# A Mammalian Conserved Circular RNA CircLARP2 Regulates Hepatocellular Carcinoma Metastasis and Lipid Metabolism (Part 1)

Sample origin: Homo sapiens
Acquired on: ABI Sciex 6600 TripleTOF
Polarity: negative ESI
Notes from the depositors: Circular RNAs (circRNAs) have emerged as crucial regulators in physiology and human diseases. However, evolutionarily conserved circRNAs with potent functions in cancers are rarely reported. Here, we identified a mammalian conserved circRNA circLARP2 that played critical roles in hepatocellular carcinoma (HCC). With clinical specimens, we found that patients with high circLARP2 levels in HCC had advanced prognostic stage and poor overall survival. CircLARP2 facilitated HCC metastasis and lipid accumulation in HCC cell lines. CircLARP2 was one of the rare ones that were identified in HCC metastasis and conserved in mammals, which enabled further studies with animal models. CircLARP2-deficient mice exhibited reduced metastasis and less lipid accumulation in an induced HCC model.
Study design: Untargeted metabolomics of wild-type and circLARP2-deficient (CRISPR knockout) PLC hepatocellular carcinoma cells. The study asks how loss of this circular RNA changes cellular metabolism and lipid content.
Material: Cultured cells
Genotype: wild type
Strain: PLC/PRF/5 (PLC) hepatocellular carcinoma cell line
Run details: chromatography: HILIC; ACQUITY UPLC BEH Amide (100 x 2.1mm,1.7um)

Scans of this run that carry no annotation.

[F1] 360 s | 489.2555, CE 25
Peak m/z	443.2527	427.2216	359.1561	352.9210	284.9328	216.9444	215.1006	174.9565	148.9569
I	226	241	414	160	949	999	301	211	471

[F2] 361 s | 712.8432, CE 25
Peak m/z	622.6579	372.9063	304.9140	217.9791	174.9554	112.9851
I	119	194	999	130	184	139

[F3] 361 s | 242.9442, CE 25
Peak m/z	174.9560	146.9608
I	999	248

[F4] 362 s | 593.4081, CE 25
Peak m/z	497.7268	341.7392	321.9064	215.9757	191.9454	109.0810
I	755	751	758	999	927	753

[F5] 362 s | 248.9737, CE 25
Peak m/z	248.9741	180.9235	180.9120	112.9849
I	730	52	108	999

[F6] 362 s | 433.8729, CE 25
Peak m/z	416.8578	384.4228	284.2914	216.1727	214.0546	174.9561	146.9613	109.8463
I	221	240	248	244	615	999	390	220

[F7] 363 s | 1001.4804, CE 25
Peak m/z	865.5015	599.0325	328.9559	327.2354	112.9852
I	404	323	346	999	367

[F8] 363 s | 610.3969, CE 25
Peak m/z	540.5181	406.8679	338.8810	299.9245	219.8643	185.8577
I	656	695	999	539	522	579

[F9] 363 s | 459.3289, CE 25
Peak m/z	459.3286	407.9247	359.0558	254.9183	194.8906	102.9561	100.9488
I	999	44	58	165	59	67	49

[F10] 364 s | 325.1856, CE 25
Peak m/z	325.1845	279.8572	214.9617	189.0078	188.9325	174.9558	146.9607	144.9038	126.9043	104.9533
I	999	53	46	322	43	90	70	48	58	48

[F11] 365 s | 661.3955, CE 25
Peak m/z	596.1472	431.8271	339.6675	112.9848	105.1174	93.9708
I	184	182	173	999	177	174

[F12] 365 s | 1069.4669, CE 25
Peak m/z	1019.4849	865.5101	550.3599	327.2342	289.7268	215.2220	215.2024	183.1024	112.9847
I	509	999	535	968	493	478	706	533	587

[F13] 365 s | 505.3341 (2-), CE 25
Peak m/z	794.2400	711.0778	474.0547	459.3311	334.8762	232.9158	217.4910	174.9564	164.9275	127.1621
I	407	421	405	999	378	844	407	603	524	384

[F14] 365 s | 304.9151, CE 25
Peak m/z	174.9559	146.9608
I	999	167

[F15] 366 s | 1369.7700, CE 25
Peak m/z	1027.2831	881.1551	290.0905	149.9585	142.8872	112.9852	87.0079
I	766	957	999	713	681	702	827

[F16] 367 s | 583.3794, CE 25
Peak m/z	425.0925	409.2375	353.1393	246.9198	242.9442	174.9555	148.1060	75.9918
I	250	227	211	239	524	999	257	218

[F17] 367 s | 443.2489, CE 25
Peak m/z	443.2488	427.2190	359.1547	341.2742	301.9486	238.9325	188.0413	170.9446	112.9855	102.9561
I	137	515	999	53	108	72	62	66	74	226

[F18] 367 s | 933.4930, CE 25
Peak m/z	865.5060	327.2341	301.9099	283.2445	229.1979	152.9950	112.9841
I	390	999	62	431	77	48	44

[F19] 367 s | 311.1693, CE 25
Peak m/z	311.1698	174.9559	146.9608
I	103	999	90

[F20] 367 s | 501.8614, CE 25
Peak m/z	273.4327	272.5886	233.4595	183.1676	174.9559	172.5249	169.0717	163.6291	125.6626	78.5637
I	182	163	173	158	999	159	178	148	177	165

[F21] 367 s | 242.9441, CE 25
Peak m/z	174.9559	146.9608
I	999	257

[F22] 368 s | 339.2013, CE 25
Peak m/z	339.2006	292.9133	288.9019	270.8871	239.7758	159.8071	158.9281	134.9761	114.9385	106.8898
I	999	39	41	37	39	36	39	49	38	37

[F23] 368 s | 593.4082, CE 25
Peak m/z	331.2342	257.6118	220.5627	217.2835	173.0366	126.5372	120.9502	101.8333	92.7893	84.7001
I	853	999	981	990	913	846	867	879	866	960

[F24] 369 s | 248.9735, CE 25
Peak m/z	248.9740	180.9234	180.9120	112.9849
I	658	60	104	999

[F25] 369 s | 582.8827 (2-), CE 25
Peak m/z	446.8463	378.9190	378.8593	310.9319	242.9441	214.1740	214.1505	194.8344	174.9559	99.4693
I	99	96	148	377	999	92	77	59	564	48

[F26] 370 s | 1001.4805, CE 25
Peak m/z	968.5720	865.5058	537.2699	507.7502	327.2341	283.2440	242.9438	229.1958	152.9961	112.9851
I	86	622	114	110	999	346	93	154	124	114

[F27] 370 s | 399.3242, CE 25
Peak m/z	301.9438	262.9381	194.9249	174.9556	112.9849
I	245	999	151	201	207

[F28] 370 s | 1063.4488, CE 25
Peak m/z	1023.2790	943.1428	692.0266	667.4131	621.2154	593.2175	328.9962	236.9483	112.9846
I	484	426	466	517	999	471	603	934	803

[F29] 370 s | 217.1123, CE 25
Peak m/z	217.1120	175.0651	159.8597	148.9580	146.9612	133.0177	120.9619	115.9196	96.9591	87.0078
I	178	999	101	505	304	114	94	96	103	84

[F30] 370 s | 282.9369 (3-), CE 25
Peak m/z	491.8413	379.9571	351.3411	301.9044	236.9303	214.9487	174.9558	152.9782	146.9608	95.6577
I	98	94	109	183	106	230	169	289	999	88

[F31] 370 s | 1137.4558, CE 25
Peak m/z	865.5093	731.4543	331.0982	327.2350	310.9534	283.2447	232.9824	112.9852	95.8942
I	999	310	320	919	275	355	319	485	300

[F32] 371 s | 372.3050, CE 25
Peak m/z	304.9149	235.9264	174.9560
I	518	94	999

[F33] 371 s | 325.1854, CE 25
Peak m/z	325.1852	279.8578	256.9153	189.9318	189.0078	188.9327	174.9559	146.9608	144.9427	86.8945
I	999	19	20	17	118	16	51	45	20	14

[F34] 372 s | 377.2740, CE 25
Peak m/z	308.8946	273.2469	240.9291	174.9555	172.9395	161.0204	104.9529
I	924	386	504	999	479	388	821

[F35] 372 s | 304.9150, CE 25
Peak m/z	174.9560	146.9608
I	999	165

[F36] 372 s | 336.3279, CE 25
Peak m/z	336.3287	268.9564	261.8910	206.9726	200.9668	200.9188	156.9292	146.9387	132.9789
I	999	38	83	100	226	29	36	31	152

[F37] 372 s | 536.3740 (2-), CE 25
Peak m/z	536.3749	400.8466	350.1414	339.3277	332.8705	331.4615	264.9421	248.9605	216.8695	112.9849
I	617	138	85	999	84	80	96	133	92	293

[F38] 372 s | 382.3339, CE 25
Peak m/z	355.7905	268.8962	246.9206	186.0680	180.8774	178.9489	167.9154	165.8602
I	402	370	467	354	416	999	336	381

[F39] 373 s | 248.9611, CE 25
Peak m/z	180.9236	180.9121	112.9849
I	58	93	999

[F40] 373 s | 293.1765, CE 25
Peak m/z	293.1794	236.1060	224.9385	221.1550	220.1478	196.9441	178.9492	174.9564	157.0118	89.0237
I	668	999	340	775	253	74	77	82	202	194

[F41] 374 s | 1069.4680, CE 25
Peak m/z	934.3364	865.4985	835.5959	474.7607	327.2340	283.2435	231.8607	188.9813	112.9849	108.9623
I	182	860	147	140	999	380	134	129	181	160

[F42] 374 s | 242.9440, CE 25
Peak m/z	174.9559	146.9608
I	999	254

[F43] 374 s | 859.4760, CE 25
Peak m/z	791.4875	542.9534	415.0646	327.2353	311.0401	283.2464	253.2175	250.9525	220.9185	213.9549
I	442	150	162	416	146	186	999	167	153	574

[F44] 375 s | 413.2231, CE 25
Peak m/z	413.2237	385.2294	383.2121	358.0978	283.2644	276.9172	174.9549	160.9764	125.1049
I	999	70	66	12	14	20	14	11	10

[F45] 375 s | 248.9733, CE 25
Peak m/z	248.9740	180.9122	112.9849
I	465	96	999

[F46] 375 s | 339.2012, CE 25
Peak m/z	339.2015	292.9109	288.8991	217.9970	186.9293	158.9278	157.0000	134.9763	112.9850	102.9933
I	999	26	27	22	25	35	21	26	19	18

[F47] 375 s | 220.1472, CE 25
Peak m/z	220.1473	191.9913	177.0345	173.9787	112.9846	84.9899
I	999	98	85	55	56	81

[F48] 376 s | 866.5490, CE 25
Peak m/z	538.2687	537.2661	328.2377	327.2344	284.2473	283.2443	229.1957	152.9956
I	50	44	751	999	308	479	54	169

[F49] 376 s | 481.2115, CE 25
Peak m/z	413.2237	174.9562
I	999	326

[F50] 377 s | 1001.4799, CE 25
Peak m/z	865.5127	587.3107	327.2348	283.2453	260.3233	152.9947
I	981	143	999	491	140	241

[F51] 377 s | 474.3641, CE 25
Peak m/z	474.3647	429.1958	390.2096	385.2066	341.2164	338.8814	301.9037	173.9440	103.9194
I	999	114	28	113	58	23	47	16	71

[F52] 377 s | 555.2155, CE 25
Peak m/z	487.1714	351.2529	304.9148	283.2660	248.9047	223.9700	214.0602	214.0366	180.9726	112.9850
I	209	798	82	117	55	55	79	95	102	999

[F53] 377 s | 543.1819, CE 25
Peak m/z	543.1816	413.2242	338.8798	174.9560	146.9609
I	651	802	53	999	52

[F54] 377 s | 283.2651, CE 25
Peak m/z	283.2653	146.9607
I	999	15

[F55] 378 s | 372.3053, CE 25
Peak m/z	304.9158	235.9252	214.8840	174.9560	129.0330	103.9193
I	635	66	94	999	50	62

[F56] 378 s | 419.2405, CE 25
Peak m/z	419.2408	375.2516	375.1782	351.2534	287.1209	283.2651	214.9498	214.0087	174.9563	112.9850
I	999	49	148	522	40	296	45	103	65	431

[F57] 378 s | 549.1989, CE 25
Peak m/z	413.2239	242.9457	213.7687	174.9558
I	999	41	54	559

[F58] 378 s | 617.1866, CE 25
Peak m/z	549.1425	481.2128	442.5168	413.2242	360.9503	242.9450	180.0017	174.9560
I	59	93	45	999	50	91	41	631

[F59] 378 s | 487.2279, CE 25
Peak m/z	419.1761	351.2532	283.2651	258.8533	180.9123	112.9848
I	74	999	482	58	77	815

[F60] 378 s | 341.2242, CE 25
Peak m/z	341.2246	293.3643	283.2661	268.7344	204.9662	161.8972	158.9768	146.9622
I	999	41	238	43	78	31	32	35
